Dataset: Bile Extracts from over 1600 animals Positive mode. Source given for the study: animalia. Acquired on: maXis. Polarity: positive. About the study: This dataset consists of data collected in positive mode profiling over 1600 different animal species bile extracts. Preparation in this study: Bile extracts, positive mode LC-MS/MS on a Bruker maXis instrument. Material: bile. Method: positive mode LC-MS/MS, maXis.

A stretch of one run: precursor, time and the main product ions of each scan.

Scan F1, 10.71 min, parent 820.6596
m/z	RelativeIntensity
184.066	13
216.924	5
226.953	24
239.094	5
264.263	5
360.017	10
563.065	5
687.475	5
750.220	6
820.664	100

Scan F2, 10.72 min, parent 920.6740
m/z	RelativeIntensity
158.962	12
200.957	8
226.949	17
850.662	25
851.679	12
852.696	100
853.689	40
854.597	7
854.658	10
854.704	10

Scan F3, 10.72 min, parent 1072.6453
m/z	RelativeIntensity
226.951	33
355.067	36
359.021	26
371.103	22
430.914	17
868.684	100
869.631	24
869.690	45
890.665	23
891.675	19

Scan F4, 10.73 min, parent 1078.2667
m/z	RelativeIntensity
226.948	9
299.060	5
355.071	8
357.055	5
362.926	5
371.086	5
430.086	5
430.910	5
876.706	7
1078.270	100

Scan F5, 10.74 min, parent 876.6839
m/z	RelativeIntensity
158.932	6
158.954	7
200.949	12
226.944	11
227.947	5
336.924	8
401.956	8
808.442	9
808.498	8
876.689	100

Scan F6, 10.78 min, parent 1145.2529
m/z	RelativeIntensity
467.102	22
541.120	100
542.118	48
543.114	37
581.113	33
615.140	30
1077.258	46
1078.258	48
1079.266	40
1080.264	33

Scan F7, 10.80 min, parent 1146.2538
m/z	RelativeIntensity
541.118	100
542.120	30
543.115	31
581.112	37
582.116	18
615.138	27
1077.260	36
1078.269	30
1079.256	35
1080.262	17

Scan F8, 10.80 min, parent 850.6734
m/z	RelativeIntensity
135.119	3
216.923	2
226.950	3
264.266	4
577.293	2
666.619	2
718.594	2
847.679	5
848.672	8
850.676	100

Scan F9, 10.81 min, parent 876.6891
m/z	RelativeIntensity
168.062	2
184.076	4
200.954	3
226.949	10
336.930	2
452.047	2
693.486	2
808.477	3
874.693	3
876.689	100

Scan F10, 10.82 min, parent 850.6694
m/z	RelativeIntensity
200.955	2
226.948	3
264.261	3
310.929	2
577.290	2
667.643	2
847.659	3
848.593	2
848.693	3
850.672	100

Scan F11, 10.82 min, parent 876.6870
m/z	RelativeIntensity
158.969	4
184.072	2
200.950	5
226.945	5
243.943	3
270.951	2
362.884	2
372.177	2
808.477	3
876.690	100

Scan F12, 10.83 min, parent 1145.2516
m/z	RelativeIntensity
467.093	25
541.118	100
542.122	49
543.125	50
581.104	36
616.158	22
876.690	26
1077.262	38
1078.264	45
1079.219	35

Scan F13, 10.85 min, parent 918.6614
m/z	RelativeIntensity
226.949	6
850.520	8
850.674	100
851.519	5
851.669	49
852.671	18
853.688	9
854.699	4
872.642	4

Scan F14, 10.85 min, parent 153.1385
m/z	RelativeIntensity
96.077	10
153.137	100

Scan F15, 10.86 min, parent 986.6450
m/z	RelativeIntensity
158.962	8
226.946	8
294.936	3
850.562	16
850.670	100
851.528	3
851.675	57
852.688	23
853.678	8

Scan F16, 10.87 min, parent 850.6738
m/z	RelativeIntensity
226.955	1
264.259	2
282.271	1
484.336	1
688.632	1
847.611	1
847.667	1
848.523	1
848.675	2
850.677	100

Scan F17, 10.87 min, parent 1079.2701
m/z	RelativeIntensity
226.947	9
299.063	4
357.060	5
360.025	5
430.912	4
876.676	10
877.696	6
1077.093	8
1077.271	95
1079.266	100

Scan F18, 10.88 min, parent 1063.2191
m/z	RelativeIntensity
226.952	9
239.089	3
299.060	3
355.066	4
356.065	3
357.069	3
359.033	4
491.055	3
862.693	3
1063.226	100

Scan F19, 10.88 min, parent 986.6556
m/z	RelativeIntensity
226.951	11
362.937	4
848.686	3
850.476	6
850.531	7
850.684	100
851.682	53
852.572	4
852.694	26
853.692	10

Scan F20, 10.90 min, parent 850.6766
m/z	RelativeIntensity
226.953	1
484.310	1
484.345	1
670.602	1
847.678	1
848.661	1
850.677	100

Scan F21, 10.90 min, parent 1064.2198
m/z	RelativeIntensity
226.952	6
299.046	2
356.084	2
497.052	3
540.859	2
850.640	3
860.681	3
882.655	3
1062.401	2
1064.221	100

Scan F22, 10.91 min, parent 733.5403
m/z	RelativeIntensity
226.952	11
365.195	100
366.201	12
367.183	4
733.541	47

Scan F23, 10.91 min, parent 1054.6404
m/z	RelativeIntensity
226.948	13
848.715	4
850.476	4
850.672	100
851.493	3
851.676	48
852.677	16
853.683	8
872.672	19
873.643	8

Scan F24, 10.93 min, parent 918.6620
m/z	RelativeIntensity
850.461	3
850.674	100
851.522	3
851.682	57
852.680	21
853.694	4

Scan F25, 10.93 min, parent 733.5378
m/z	RelativeIntensity
226.950	5
365.190	100
366.195	17
367.189	4
733.540	56

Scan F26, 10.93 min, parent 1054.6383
m/z	RelativeIntensity
226.940	6
850.672	100
851.540	5
851.608	17
851.675	47
852.636	8
852.688	14
853.702	6
872.669	19
873.661	12

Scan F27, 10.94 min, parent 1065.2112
m/z	RelativeIntensity
200.961	6
226.952	18
383.212	6
565.082	6
860.700	16
861.697	9
868.673	6
882.682	7
1063.217	97
1065.213	100

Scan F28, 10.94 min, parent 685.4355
m/z	RelativeIntensity
111.121	5
184.077	4
226.952	5
349.188	4
620.591	4
683.576	6
685.439	100

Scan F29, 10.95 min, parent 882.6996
m/z	RelativeIntensity
158.959	4
184.068	4
200.945	4
226.946	5
270.972	12
816.511	4
878.686	5
879.658	6
880.670	3
882.701	100

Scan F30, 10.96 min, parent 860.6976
m/z	RelativeIntensity
226.926	47
226.953	100
281.133	31
297.259	35
339.165	34
384.404	30
680.641	36
724.456	38
725.514	41
726.486	34

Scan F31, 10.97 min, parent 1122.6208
m/z	RelativeIntensity
226.955	19
850.488	7
850.549	11
850.668	100
851.668	67
852.671	43
853.693	11
872.646	38
873.651	28
874.649	10

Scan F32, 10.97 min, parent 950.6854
m/z	RelativeIntensity
200.958	11
226.945	19
878.715	9
882.479	11
882.706	100
883.632	16
883.693	58
884.700	25
885.711	8
904.654	9

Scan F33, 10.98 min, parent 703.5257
m/z	RelativeIntensity
158.963	11
226.949	25
335.106	5
335.182	100
336.184	19
703.524	46

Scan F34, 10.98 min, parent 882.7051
m/z	RelativeIntensity
200.950	4
226.942	5
270.987	8
474.942	3
878.640	4
878.698	6
879.617	3
879.697	7
880.679	4
882.701	100

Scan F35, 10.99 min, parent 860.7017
m/z	RelativeIntensity
226.952	10
339.157	8
357.159	28
358.166	5
725.422	9
725.511	31
726.468	5
726.514	21
727.491	7
860.701	100

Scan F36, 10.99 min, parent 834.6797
m/z	RelativeIntensity
175.139	4
226.951	32
247.084	4
252.272	5
264.264	11
294.931	4
362.925	10
430.917	7
832.610	4
834.681	100

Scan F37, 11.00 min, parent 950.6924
m/z	RelativeIntensity
226.950	14
406.954	8
879.695	7
882.562	6
882.701	100
883.476	6
883.575	6
883.712	46
884.682	8
884.726	10

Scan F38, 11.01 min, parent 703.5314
m/z	RelativeIntensity
226.950	5
335.182	100
336.185	16
337.192	3
703.529	47

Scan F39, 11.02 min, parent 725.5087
m/z	RelativeIntensity
161.137	4
339.154	33
340.153	4
357.085	7
357.166	100
358.169	17
369.353	4
685.431	14
686.444	12
725.509	19

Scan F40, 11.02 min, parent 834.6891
m/z	RelativeIntensity
158.966	2
226.953	12
264.255	3
362.932	4
763.200	4
764.177	4
765.180	4
832.620	2
832.677	3
834.680	100

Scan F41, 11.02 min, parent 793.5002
m/z	RelativeIntensity
109.104	5
339.154	13
357.164	100
358.173	17
656.606	6
657.593	5
725.513	50
726.428	5
726.494	23
727.519	6

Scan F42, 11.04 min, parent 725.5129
m/z	RelativeIntensity
109.102	4
339.152	30
340.154	5
357.164	100
358.169	12
359.171	4
369.352	7
685.430	10
686.454	5
725.504	12

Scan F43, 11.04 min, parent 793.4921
m/z	RelativeIntensity
184.064	4
339.151	17
357.093	5
357.162	100
358.163	22
369.347	6
656.598	7
725.507	56
726.508	26
727.513	12

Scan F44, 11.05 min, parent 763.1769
m/z	RelativeIntensity
167.056	16
239.091	12
240.097	7
241.088	7
299.060	21
300.058	12
301.060	17
359.026	9
360.026	8
763.176	100

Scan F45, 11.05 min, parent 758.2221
m/z	RelativeIntensity
167.053	45
225.039	31
239.094	65
299.060	100
300.062	27
355.067	31
359.028	61
360.023	21
415.035	21
429.087	19

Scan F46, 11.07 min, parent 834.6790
m/z	RelativeIntensity
158.962	1
226.947	8
264.255	2
357.150	1
362.930	4
430.901	3
763.180	2
764.164	3
765.181	4
834.676	100

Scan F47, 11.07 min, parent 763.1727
m/z	RelativeIntensity
167.043	12
167.060	12
239.091	15
299.059	28
300.063	19
301.058	13
359.021	14
361.024	23
417.035	11
763.181	100

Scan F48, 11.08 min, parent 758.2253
m/z	RelativeIntensity
167.057	48
225.043	32
239.091	47
240.098	17
299.061	100
300.058	18
355.071	21
359.026	47
360.028	25
429.091	25

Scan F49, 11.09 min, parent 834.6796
m/z	RelativeIntensity
158.966	3
226.913	1
226.952	9
264.267	2
362.924	2
430.874	1
430.914	1
703.547	1
764.163	1
834.682	100

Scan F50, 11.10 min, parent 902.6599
m/z	RelativeIntensity
226.952	28
294.940	6
362.931	5
430.911	10
834.550	10
834.684	100
835.531	5
835.674	59
836.559	4
836.683	18

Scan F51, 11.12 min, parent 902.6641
m/z	RelativeIntensity
158.965	7
226.950	28
362.929	9
430.914	9
834.482	5
834.676	100
835.683	54
836.688	15
837.659	6
837.700	8

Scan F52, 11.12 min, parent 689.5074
m/z	RelativeIntensity
321.097	6
321.164	100
322.166	26
686.437	5
689.498	30

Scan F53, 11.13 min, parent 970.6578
m/z	RelativeIntensity
226.912	10
226.955	24
362.924	19
430.911	18
834.675	100
835.688	47
836.628	12
836.671	10
836.711	12
837.683	10

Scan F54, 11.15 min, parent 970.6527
m/z	RelativeIntensity
226.949	30
270.976	7
362.922	11
430.913	22
566.858	6
834.483	9
834.679	100
835.535	12
835.671	65
836.681	21

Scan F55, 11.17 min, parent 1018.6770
m/z	RelativeIntensity
158.963	12
226.955	8
270.977	9
336.925	9
882.597	14
882.703	100
883.704	56
884.669	15
884.723	19
885.684	9

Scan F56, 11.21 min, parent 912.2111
m/z	RelativeIntensity
158.966	14
226.952	28
299.060	11
356.057	14
357.058	11
359.008	13
360.036	12
843.546	31
909.691	13
912.221	100

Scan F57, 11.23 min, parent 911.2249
m/z	RelativeIntensity
158.964	16
167.054	15
226.951	36
299.064	16
355.062	15
356.073	17
359.020	21
362.928	14
843.522	17
911.212	100

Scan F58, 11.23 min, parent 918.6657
m/z	RelativeIntensity
226.942	8
850.682	100
851.671	59
852.672	15
853.706	9
914.147	7
914.215	9
915.172	9
915.221	11
916.178	12

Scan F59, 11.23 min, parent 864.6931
m/z	RelativeIntensity
226.960	6
296.300	8
357.138	6
357.171	11
430.922	6
725.524	5
860.691	7
861.699	19
862.704	11
864.696	100

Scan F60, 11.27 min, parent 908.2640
m/z	RelativeIntensity
225.043	30
226.952	100
239.096	65
299.061	48
355.069	65
356.074	29
359.028	50
362.929	37
429.091	45
430.911	30

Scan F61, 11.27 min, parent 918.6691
m/z	RelativeIntensity
226.955	15
850.465	8
850.544	11
850.682	100
851.679	49
852.644	17
852.692	31
914.213	12
915.212	30
916.224	13

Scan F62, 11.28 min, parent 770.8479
m/z	RelativeIntensity
158.962	17
226.951	100
228.962	4
294.935	7
362.923	12
405.249	3
430.917	5
702.649	6
703.643	5

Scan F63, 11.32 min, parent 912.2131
m/z	RelativeIntensity
226.951	26
239.090	17
299.062	14
300.056	13
355.068	11
357.057	10
361.021	11
430.091	13
431.088	10
912.217	100

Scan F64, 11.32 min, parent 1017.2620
m/z	RelativeIntensity
226.949	20
237.079	20
270.977	11
336.923	10
355.064	22
356.067	9
429.085	12
882.703	47
883.697	30
1017.263	100

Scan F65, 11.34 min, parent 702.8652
m/z	RelativeIntensity
158.965	32
226.888	5
226.951	100
227.949	4
228.959	3
294.943	6
335.181	18
336.185	3
362.925	9

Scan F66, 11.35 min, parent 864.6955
m/z	RelativeIntensity
158.961	4
226.952	9
294.283	4
725.519	3
726.483	4
801.561	3
861.681	3
862.680	5
862.730	3
864.697	100

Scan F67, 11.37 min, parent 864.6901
m/z	RelativeIntensity
226.950	9
307.225	2
726.525	3
727.461	2
797.478	3
860.660	3
861.633	3
861.716	4
862.692	4
864.687	100

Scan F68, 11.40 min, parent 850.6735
m/z	RelativeIntensity
158.964	7
181.078	3
226.949	15
263.951	4
362.928	4
498.915	4
847.588	4
848.650	17
848.698	15
850.671	100

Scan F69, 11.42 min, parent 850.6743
m/z	RelativeIntensity
135.003	3
226.952	4
227.956	4
359.255	4
362.919	5
440.901	3
718.551	3
848.683	27
850.669	100

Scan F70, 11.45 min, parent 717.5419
m/z	RelativeIntensity
158.967	6
226.949	14
347.184	9
347.208	9
349.123	6
349.196	100
350.196	18
715.476	6
715.524	11
717.534	31

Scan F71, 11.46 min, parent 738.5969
m/z	RelativeIntensity
158.966	5
226.956	16
362.935	4
670.605	100
671.436	5
671.560	18
671.615	40
672.544	4
672.623	14

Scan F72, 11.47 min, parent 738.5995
m/z	RelativeIntensity
158.964	8
184.076	3
226.898	3
226.945	11
294.937	4
670.516	18
670.606	100
671.522	6
671.615	48
672.599	9

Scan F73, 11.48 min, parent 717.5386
m/z	RelativeIntensity
158.964	6
176.069	7
226.952	22
243.931	5
347.179	7
349.103	8
349.194	100
350.196	25
715.529	15
717.548	34

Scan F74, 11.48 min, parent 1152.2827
m/z	RelativeIntensity
226.951	11
355.071	14
356.064	8
357.062	8
362.931	11
371.074	6
429.091	8
430.880	6
431.070	6
1152.292	100

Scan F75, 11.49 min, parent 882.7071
m/z	RelativeIntensity
184.082	6
200.950	7
226.952	36
270.975	24
336.916	9
362.935	10
474.902	6
474.926	8
880.730	12
882.701	100

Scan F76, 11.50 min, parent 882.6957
m/z	RelativeIntensity
158.962	9
176.061	5
184.072	6
200.949	6
226.941	10
270.968	9
336.884	6
472.889	5
880.731	13
882.703	100

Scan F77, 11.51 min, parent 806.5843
m/z	RelativeIntensity
158.961	8
184.076	8
200.956	6
226.938	10
226.957	10
670.395	6
670.499	10
670.610	100
671.617	51
672.595	7

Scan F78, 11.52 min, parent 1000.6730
m/z	RelativeIntensity
226.952	12
229.014	7
294.936	6
356.920	6
725.502	6
864.688	100
865.583	6
865.686	42
866.693	13
868.676	6

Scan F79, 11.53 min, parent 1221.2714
m/z	RelativeIntensity
467.095	31
541.120	100
542.120	63
543.117	33
615.139	36
616.135	24
655.128	37
1151.275	47
1152.287	37
1153.291	39

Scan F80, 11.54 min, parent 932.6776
m/z	RelativeIntensity
226.910	5
226.953	11
862.730	8
864.598	23
864.685	100
865.558	7
865.698	47
866.620	5
866.693	18
868.701	5

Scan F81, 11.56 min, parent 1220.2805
m/z	RelativeIntensity
467.099	29
541.120	100
542.122	47
543.122	37
615.144	35
655.130	42
656.127	27
1151.281	34
1152.308	39
1153.283	43

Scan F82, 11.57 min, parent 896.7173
m/z	RelativeIntensity
225.035	4
226.954	13
239.088	8
270.980	5
476.005	4
894.667	4
896.721	100

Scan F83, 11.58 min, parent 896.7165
m/z	RelativeIntensity
146.982	5
158.968	7
167.055	8
184.066	9
200.953	8
226.949	14
239.094	4
294.865	4
484.988	4
896.722	100

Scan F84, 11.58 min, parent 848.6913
m/z	RelativeIntensity
158.965	13
226.927	7
226.952	14
371.214	5
372.952	5
581.125	5
784.566	5
845.568	5
846.467	5
848.692	100

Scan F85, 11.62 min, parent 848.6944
m/z	RelativeIntensity
146.981	7
158.960	15
226.952	14
306.892	6
362.928	7
430.913	4
577.269	6
644.575	5
845.603	5
848.695	100

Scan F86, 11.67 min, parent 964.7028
m/z	RelativeIntensity
226.950	24
437.167	6
767.446	7
896.575	7
896.711	100
897.631	9
897.700	36
898.648	7
898.717	13
918.687	7

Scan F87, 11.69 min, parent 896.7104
m/z	RelativeIntensity
134.978	2
158.969	5
200.950	2
216.924	2
226.951	11
270.978	3
355.069	2
361.028	3
430.899	3
896.713	100

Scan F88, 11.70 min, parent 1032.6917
m/z	RelativeIntensity
226.945	20
243.944	8
270.989	10
362.919	12
430.906	8
896.539	9
896.710	100
897.634	14
897.722	45
898.716	18

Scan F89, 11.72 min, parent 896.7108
m/z	RelativeIntensity
176.063	2
200.943	2
226.945	10
270.985	2
362.890	2
362.921	2
488.855	2
560.268	2
892.734	2
896.711	100

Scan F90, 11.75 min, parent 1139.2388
m/z	RelativeIntensity
158.969	12
226.952	18
430.912	11
566.888	9
702.855	6
864.678	29
865.681	14
956.637	6
1137.222	96
1139.229	100

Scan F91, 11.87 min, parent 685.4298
m/z	RelativeIntensity
226.956	7
319.096	3
319.184	100
320.180	15
682.622	4
685.433	30

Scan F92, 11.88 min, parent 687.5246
m/z	RelativeIntensity
319.096	4
319.186	100
320.190	12
685.437	9
687.531	39

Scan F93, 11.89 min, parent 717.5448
m/z	RelativeIntensity
158.963	10
200.952	6
226.952	23
243.939	6
349.197	100
350.138	4
350.199	25
351.207	5
715.592	3
717.547	34

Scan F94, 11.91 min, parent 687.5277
m/z	RelativeIntensity
319.185	100
320.189	17
685.437	6
687.528	37

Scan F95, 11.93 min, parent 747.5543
m/z	RelativeIntensity
135.005	13
158.958	11
200.951	36
226.953	24
270.976	24
336.930	9
379.206	100
380.201	23
544.275	8
747.547	41

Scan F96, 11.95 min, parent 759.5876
m/z	RelativeIntensity
158.960	17
226.954	20
319.174	16
320.188	13
321.198	12
391.248	100
392.253	20
688.544	11
690.629	11
759.588	77

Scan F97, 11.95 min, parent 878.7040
m/z	RelativeIntensity
200.958	13
226.929	14
226.950	17
269.990	8
270.979	13
310.310	7
336.922	10
474.919	7
876.694	9
878.701	100

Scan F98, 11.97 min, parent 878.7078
m/z	RelativeIntensity
158.958	7
200.948	10
226.952	21
265.956	6
270.980	14
362.905	6
362.930	6
472.915	5
808.444	6
878.706	100

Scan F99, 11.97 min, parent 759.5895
m/z	RelativeIntensity
161.033	7
200.951	8
216.916	18
226.948	19
319.185	15
391.245	100
392.252	18
689.621	12
690.641	7
759.593	58

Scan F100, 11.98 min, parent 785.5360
m/z	RelativeIntensity
200.954	7
226.952	61
349.202	100
350.206	12
362.927	14
717.421	8
717.544	87
717.647	7
718.546	40
719.552	10
